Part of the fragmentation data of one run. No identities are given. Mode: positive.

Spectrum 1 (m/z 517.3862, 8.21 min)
107.0482 (4), 109.1001 (4), 112.0123 (4), 119.0860 (5), 145.0981 (4), 149.0607 (4), 153.0932 (8), 158.1724 (5), 162.1006 (4), 171.0136 (4), 186.0849 (5), 190.1171 (4), 191.0014 (4), 231.1005 (4), 233.0889 (7), 233.1136 (32), 234.1156 (9), 235.1234 (9), 261.1445 (20), 262.1508 (6), 405.1798 (5), 412.3673 (4), 454.3509 (4), 454.7957 (4), 514.3091 (6), 515.2151 (4), 515.3723 (48), 517.3865 (100)

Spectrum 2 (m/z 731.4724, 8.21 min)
81.0681 (11), 83.0889 (13), 87.0425 (24), 99.0787 (20), 101.0976 (8), 108.0850 (9), 110.0941 (9), 117.0901 (30), 135.1140 (12), 137.1077 (23), 175.1358 (9), 177.0189 (7), 186.1249 (10), 195.1487 (10), 227.1282 (12), 233.1747 (22), 249.1104 (22), 417.1855 (8), 475.2326 (9), 505.3248 (7), 543.3604 (12), 550.4800 (8), 568.4957 (20), 572.5208 (7), 728.5039 (16), 728.9827 (8), 729.5407 (8), 731.4731 (100)

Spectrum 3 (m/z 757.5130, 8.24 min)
109.0640 (3), 121.1008 (3), 126.0551 (3), 133.1009 (3), 135.1176 (4), 139.0750 (2), 184.0808 (2), 185.0722 (2), 193.1404 (2), 227.1301 (5), 249.1167 (6), 265.1856 (2), 332.1914 (2), 349.0140 (2), 389.2448 (2), 447.2969 (3), 448.2931 (3), 479.3471 (2), 493.9225 (2), 505.3273 (2), 563.3887 (2), 569.3881 (4), 570.3773 (3), 702.5317 (2), 737.5056 (3), 743.5145 (2), 755.6068 (2), 757.5143 (100)

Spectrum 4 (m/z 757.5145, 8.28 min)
81.0692 (2), 97.0996 (1), 101.0953 (2), 119.0840 (2), 143.0871 (1), 149.0961 (2), 184.0749 (4), 209.0773 (3), 215.1429 (2), 244.1638 (2), 249.1089 (3), 263.2290 (2), 267.7045 (2), 271.1501 (1), 389.2484 (2), 411.3570 (2), 447.2994 (2), 448.2920 (1), 503.3141 (1), 505.3110 (2), 506.3320 (2), 531.3699 (2), 561.3499 (2), 563.3777 (2), 621.4200 (3), 737.5096 (2), 755.4843 (1), 757.5172 (100)

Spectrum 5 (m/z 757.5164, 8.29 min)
81.0325 (2), 83.0869 (1), 99.0791 (2), 109.1027 (2), 117.0912 (2), 125.0959 (1), 139.0732 (1), 149.1355 (2), 157.1017 (2), 179.1086 (1), 184.0749 (3), 189.0831 (2), 215.1437 (2), 264.1829 (2), 265.1060 (2), 273.1854 (2), 311.2592 (2), 334.2073 (2), 389.2600 (2), 467.2713 (1), 505.3367 (2), 561.3665 (1), 563.3767 (3), 621.4223 (2), 704.9280 (1), 738.5121 (2), 750.0474 (2), 757.5181 (100)

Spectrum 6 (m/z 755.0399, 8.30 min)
85.1023 (36), 99.0804 (63), 109.1037 (50), 117.0896 (80), 125.0933 (50), 131.0874 (34), 135.1153 (36), 159.1163 (47), 175.1339 (76), 184.0704 (34), 186.1248 (84), 197.1151 (43), 233.1752 (39), 273.1875 (47), 331.2189 (34), 435.2595 (50), 447.3011 (89), 471.2619 (61), 501.2787 (52), 563.3701 (36), 564.3772 (40), 620.4155 (34), 621.4146 (47), 622.4371 (34), 679.4847 (36), 719.5201 (44), 751.4968 (100), 753.5291 (48)

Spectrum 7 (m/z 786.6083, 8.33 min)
93.0659 (23), 95.0869 (31), 111.1178 (28), 122.1033 (18), 155.1033 (21), 179.1041 (22), 184.0719 (28), 189.1156 (23), 260.2458 (22), 261.2246 (20), 278.2483 (29), 279.2502 (24), 305.1724 (19), 328.3192 (18), 337.0976 (32), 338.2365 (19), 429.3795 (21), 471.2554 (18), 481.3807 (17), 501.2668 (22), 588.5325 (100), 589.5377 (23), 625.4529 (18), 750.5842 (36), 751.6080 (18), 783.5253 (27), 784.5281 (38), 784.5855 (28)

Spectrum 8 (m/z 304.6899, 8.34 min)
81.0707 (8), 85.1008 (13), 89.0224 (15), 95.0469 (6), 109.1017 (12), 115.9616 (8), 116.9717 (25), 118.9689 (14), 135.1158 (12), 139.9615 (7), 139.9876 (100), 141.9846 (43), 142.9894 (6), 143.9827 (11), 155.0612 (7), 166.0419 (7), 171.9898 (10), 173.0963 (11), 191.1092 (11), 191.1450 (6), 194.0798 (7), 245.1509 (9), 271.1712 (13), 273.1905 (6), 280.1791 (23), 285.1827 (11), 287.1990 (11), 303.1432 (6)

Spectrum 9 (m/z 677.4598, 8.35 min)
81.0310 (9), 99.0792 (8), 109.1016 (5), 119.0860 (9), 125.0994 (7), 129.0935 (5), 195.0996 (8), 209.0796 (6), 227.1234 (6), 260.0518 (5), 331.2159 (8), 337.1065 (15), 338.1118 (6), 361.2304 (5), 365.1384 (32), 366.1368 (12), 380.7365 (5), 399.2518 (5), 439.2857 (6), 496.8250 (6), 511.4012 (5), 529.9478 (5), 579.3246 (5), 663.4893 (7), 674.4466 (6), 674.5102 (7), 675.4678 (18), 677.4586 (100)

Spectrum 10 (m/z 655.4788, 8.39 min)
95.0837 (14), 108.0864 (12), 109.1030 (32), 122.1043 (8), 125.0938 (16), 133.1010 (15), 175.0957 (11), 227.1259 (43), 264.1736 (8), 297.2700 (9), 337.1134 (14), 338.1063 (42), 339.2966 (10), 381.2281 (25), 383.2227 (10), 399.2356 (50), 400.2484 (14), 412.3738 (9), 447.2953 (10), 467.3697 (8), 468.3653 (8), 481.3780 (8), 483.3758 (12), 637.4732 (35), 642.5575 (9), 653.3196 (9), 653.3862 (100), 653.5124 (12)

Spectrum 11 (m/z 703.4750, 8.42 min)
97.1029 (3), 107.0866 (5), 123.1150 (3), 125.0968 (4), 133.1043 (3), 173.1187 (3), 212.0664 (3), 223.0623 (7), 225.0448 (3), 227.1295 (6), 268.9800 (2), 297.0924 (3), 337.1045 (3), 357.0651 (3), 365.1349 (12), 371.0983 (6), 372.1149 (3), 415.2294 (3), 417.2324 (4), 480.3637 (3), 515.3706 (4), 547.4096 (3), 579.9824 (3), 682.4899 (6), 689.5011 (3), 699.5113 (3), 701.4854 (14), 703.4762 (100)

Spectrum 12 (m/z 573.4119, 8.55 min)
81.0677 (6), 95.0479 (6), 95.0873 (6), 99.0428 (9), 117.9614 (7), 118.0672 (6), 124.0839 (7), 133.0893 (6), 149.1330 (6), 195.1389 (9), 196.1307 (6), 226.0779 (8), 237.1062 (6), 269.1180 (12), 289.1328 (6), 291.1553 (9), 317.1761 (75), 318.1769 (14), 319.1851 (37), 337.1052 (6), 346.2886 (7), 441.2030 (6), 486.2720 (6), 570.4500 (8), 571.2717 (6), 571.3809 (6), 571.4348 (14), 573.4157 (100)

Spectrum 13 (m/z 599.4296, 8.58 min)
81.0681 (7), 95.0846 (11), 97.0638 (8), 99.0448 (5), 117.0920 (5), 135.0832 (5), 137.0617 (5), 137.0946 (8), 153.0957 (9), 155.0149 (6), 175.1132 (7), 193.1255 (5), 295.2064 (5), 299.0624 (7), 317.1738 (84), 318.1746 (10), 319.1780 (5), 329.1308 (5), 341.1743 (5), 345.2021 (5), 350.2418 (5), 378.3346 (6), 409.3413 (5), 432.3258 (5), 563.4868 (5), 596.4807 (5), 597.4476 (15), 599.4269 (100)

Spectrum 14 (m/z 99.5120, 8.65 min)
79.9916 (2), 84.9476 (5), 88.0049 (32), 89.0028 (10), 92.9481 (5), 97.0081 (100), 98.0055 (14)

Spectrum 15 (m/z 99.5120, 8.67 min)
78.9994 (20), 88.0030 (23), 97.0094 (100), 98.0085 (13)

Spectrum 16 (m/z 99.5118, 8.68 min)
78.9975 (21), 83.0285 (6), 88.0024 (60), 89.0010 (20), 95.9448 (6), 97.0097 (100), 98.0065 (42)

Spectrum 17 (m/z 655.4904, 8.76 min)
81.0689 (17), 95.0840 (5), 98.1092 (3), 103.0515 (4), 107.0514 (6), 111.0784 (6), 129.0672 (4), 137.1145 (3), 147.1175 (4), 175.1084 (4), 197.1531 (3), 223.0948 (4), 235.1303 (3), 337.1054 (11), 338.1165 (4), 341.2810 (4), 365.1391 (4), 371.1706 (5), 411.3608 (100), 412.3655 (45), 478.3723 (3), 599.5447 (3), 617.4052 (3), 652.4208 (4), 653.3097 (4), 653.3907 (59), 653.4841 (3), 653.5346 (12)

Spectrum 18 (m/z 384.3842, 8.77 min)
81.0698 (8), 83.0886 (7), 85.1032 (11), 95.0859 (12), 97.0668 (11), 97.0984 (9), 99.9701 (6), 100.0745 (5), 109.1015 (6), 111.1135 (9), 114.0885 (11), 115.9628 (10), 123.0388 (5), 135.1163 (15), 149.1300 (6), 162.1472 (6), 169.0148 (6), 173.1353 (7), 178.0760 (6), 181.9715 (6), 209.1852 (6), 267.1206 (10), 321.3125 (7), 331.3363 (9), 349.3455 (12), 366.3721 (18), 367.3816 (6), 384.3855 (100)

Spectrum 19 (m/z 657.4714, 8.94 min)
81.0711 (14), 95.0779 (5), 109.1018 (7), 111.1164 (5), 122.0937 (5), 137.1011 (5), 144.0882 (5), 179.1082 (6), 182.9855 (5), 189.1671 (7), 258.1417 (5), 321.1286 (4), 328.1820 (5), 349.1749 (8), 401.2298 (100), 402.2351 (34), 403.2388 (15), 411.3613 (95), 412.3636 (24), 413.3701 (6), 423.2960 (4), 653.3785 (6), 654.3906 (42), 654.4879 (12), 655.3930 (13), 655.4516 (24), 655.5058 (6), 657.4731 (64)

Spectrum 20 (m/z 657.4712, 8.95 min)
81.0702 (4), 95.0835 (5), 111.0810 (4), 123.1181 (6), 124.0883 (4), 139.0349 (4), 145.0994 (6), 149.1284 (9), 153.0898 (5), 175.1143 (5), 191.1532 (4), 205.1175 (4), 293.2036 (4), 326.2220 (4), 359.2214 (5), 361.2379 (4), 396.3750 (5), 401.2272 (71), 402.2317 (12), 403.2452 (4), 411.3640 (100), 412.3645 (22), 413.3636 (6), 654.3920 (20), 655.3146 (4), 655.3815 (11), 655.4575 (5), 657.4775 (28)

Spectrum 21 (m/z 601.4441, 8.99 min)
85.1010 (4), 97.0930 (3), 99.0424 (5), 108.0862 (3), 109.1181 (3), 123.0309 (3), 135.1165 (6), 152.1034 (3), 153.1214 (3), 177.8586 (3), 190.0851 (3), 207.0453 (3), 262.8298 (3), 317.1713 (82), 318.1864 (12), 319.1927 (10), 320.1945 (5), 349.2295 (3), 351.2105 (4), 365.1399 (3), 393.3598 (4), 411.3611 (26), 412.3690 (5), 413.3761 (5), 581.4341 (3), 598.4756 (9), 599.4280 (13), 601.4469 (100)

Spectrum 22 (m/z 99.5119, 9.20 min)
78.9983 (10), 83.9915 (5), 88.0041 (35), 97.0092 (100), 98.0058 (14)

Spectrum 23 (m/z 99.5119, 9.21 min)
78.9964 (14), 83.9939 (6), 88.0032 (34), 89.0024 (9), 97.0093 (100), 98.0075 (15)

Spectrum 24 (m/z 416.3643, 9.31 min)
95.0849 (7), 97.0646 (3), 111.0820 (2), 122.0720 (4), 123.0806 (4), 125.1381 (3), 135.1172 (2), 137.0597 (3), 145.1008 (3), 150.0669 (10), 151.0746 (100), 152.0797 (11), 161.1337 (3), 163.0740 (2), 173.0986 (3), 175.1082 (3), 177.0913 (6), 191.1041 (16), 192.1085 (2), 205.1163 (4), 209.0612 (2), 217.0183 (2), 219.1419 (2), 240.0947 (2), 374.3102 (2), 414.2996 (2), 414.3309 (3), 416.3658 (96)

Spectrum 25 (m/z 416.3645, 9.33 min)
107.0473 (4), 109.0650 (3), 123.0797 (10), 124.0881 (4), 125.0972 (3), 127.1262 (3), 134.1034 (3), 135.0797 (7), 137.0575 (4), 147.0435 (3), 149.0902 (4), 150.0669 (24), 151.0757 (100), 152.0786 (18), 156.0910 (3), 164.0802 (5), 168.9450 (3), 175.1166 (3), 176.0838 (5), 177.0904 (10), 191.1075 (17), 192.1072 (3), 205.1227 (5), 255.1197 (3), 307.0565 (3), 372.0773 (5), 387.3119 (4), 416.3652 (67)

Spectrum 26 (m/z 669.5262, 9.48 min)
81.0677 (3), 99.0797 (3), 123.1133 (2), 125.0968 (3), 133.1019 (3), 143.0865 (2), 151.1128 (3), 167.1043 (3), 181.1007 (2), 227.0206 (2), 227.2019 (2), 228.1985 (3), 229.2015 (3), 233.1543 (4), 269.2595 (2), 359.0164 (3), 383.2217 (8), 384.2253 (3), 385.2404 (3), 387.2101 (3), 387.2491 (5), 389.2250 (7), 411.3659 (3), 510.3861 (3), 666.4865 (5), 667.4915 (22), 667.5619 (2), 669.5264 (100)

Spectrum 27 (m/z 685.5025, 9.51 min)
79.0523 (2), 83.0862 (3), 95.0455 (2), 95.0854 (3), 108.0844 (3), 109.1009 (2), 117.0897 (5), 122.1056 (2), 149.0962 (2), 156.1301 (2), 159.1137 (2), 163.0741 (2), 191.1102 (3), 205.1598 (2), 227.1346 (3), 227.1998 (3), 369.2159 (2), 401.1610 (3), 401.2303 (100), 402.2323 (27), 403.2460 (6), 411.3663 (9), 681.5656 (7), 682.5591 (12), 683.3312 (2), 683.4945 (8), 683.5491 (11), 685.5044 (79)

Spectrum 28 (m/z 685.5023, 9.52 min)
95.0840 (2), 99.0457 (2), 107.0868 (2), 108.0850 (6), 133.1031 (2), 137.1057 (3), 151.1127 (3), 175.1363 (3), 198.0840 (3), 227.1239 (3), 265.2538 (3), 291.2297 (2), 358.2487 (2), 399.2096 (5), 401.2292 (100), 402.2296 (19), 403.2372 (5), 411.3631 (7), 412.3694 (3), 427.2824 (3), 429.2633 (4), 681.5605 (7), 682.4621 (3), 682.4905 (3), 682.5690 (19), 683.4986 (7), 683.5684 (5), 685.5016 (69)

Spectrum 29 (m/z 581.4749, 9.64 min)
79.0524 (4), 83.0485 (2), 97.1050 (2), 115.0776 (3), 143.0849 (2), 151.1122 (5), 159.0248 (2), 166.0418 (3), 167.1063 (3), 170.1351 (3), 221.7821 (3), 233.2274 (7), 241.2009 (2), 245.2345 (2), 249.0175 (3), 262.2546 (20), 282.0975 (3), 282.2843 (3), 293.2045 (3), 297.2365 (2), 299.2517 (3), 325.1816 (2), 411.3730 (4), 533.5327 (2), 542.4670 (2), 544.5032 (5), 562.5243 (11), 581.4748 (100)

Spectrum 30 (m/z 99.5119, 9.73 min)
78.9982 (11), 79.9947 (10), 82.9365 (8), 83.9949 (10), 88.0035 (100), 89.0007 (8), 97.0094 (91), 98.0069 (38)

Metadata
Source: Homo sapiens
MS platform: maXis
Sample: material: stool; clinical group: born by C-section; extract: 90% EtOH; treatment: antibiotic use within <1 month
Project: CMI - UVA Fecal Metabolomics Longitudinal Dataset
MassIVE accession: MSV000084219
